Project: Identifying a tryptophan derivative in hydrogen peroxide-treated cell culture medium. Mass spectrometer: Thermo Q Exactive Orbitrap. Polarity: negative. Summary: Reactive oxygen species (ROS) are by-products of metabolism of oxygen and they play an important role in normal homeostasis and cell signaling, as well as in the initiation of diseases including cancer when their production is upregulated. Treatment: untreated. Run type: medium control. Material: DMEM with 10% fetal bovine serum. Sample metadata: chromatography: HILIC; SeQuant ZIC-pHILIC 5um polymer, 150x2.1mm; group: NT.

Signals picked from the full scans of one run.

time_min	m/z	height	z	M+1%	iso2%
25.81	236.796	3.6e4	-	-	-
25.81	139.945	3.3e4	-	-	-
25.81	95.968	3.3e4	-	-	-
25.81	198.855	2.9e4	-	-	-
25.81	244.931	2.6e4	-	-	-
25.81	110.035	2.3e4	-	-	-
25.81	68.013	2.3e4	-	-	-
25.81	72.958	2.1e4	-	-	-
25.83	116.981	1.6e5	-	-	-
25.83	202.917	5.9e4	-	-	-
25.83	150.959	4.8e4	-	-	-
25.83	117.027	2.8e4	-	-	-
25.83	116.890	2.1e4	-	-	-
25.85	93.018	6.7e4	-	-	-
25.87	94.996	4.7e4	-	-	-
25.92	91.039	1.5e5	-	-	-
25.98	91.039	1.6e5	-	-	-
25.98	116.982	5.1e4	-	-	-
26.15	278.878	2.7e4	-	-	-
26.17	98.966	3.3e4	-	-	-
26.17	162.939	2.5e4	-	-	-
26.19	91.039	1.4e5	-	-	-
26.19	107.035	1.0e5	-	-	-
26.19	109.040	9.0e4	-	-	-
26.19	122.035	4.0e4	-	-	-
26.19	132.056	3.8e4	-	-	-
26.19	91.029	3.6e4	-	-	-
26.19	136.051	3.5e4	-	-	-
26.19	148.051	3.4e4	-	-	-
26.19	163.062	3.3e4	-	-	-
26.19	145.051	2.9e4	-	-	-
26.19	131.035	2.9e4	-	-	-
26.19	134.035	2.8e4	-	-	-
26.19	108.019	2.3e4	-	-	-
26.19	149.046	2.3e4	-	-	-
26.21	94.996	4.8e4	-	-	-
26.24	92.024	5.9e4	-	-	-
26.24	238.889	5.1e4	-	-	-
26.24	326.852	3.3e4	-	-	-
26.24	283.264	2.4e4	-	-	-
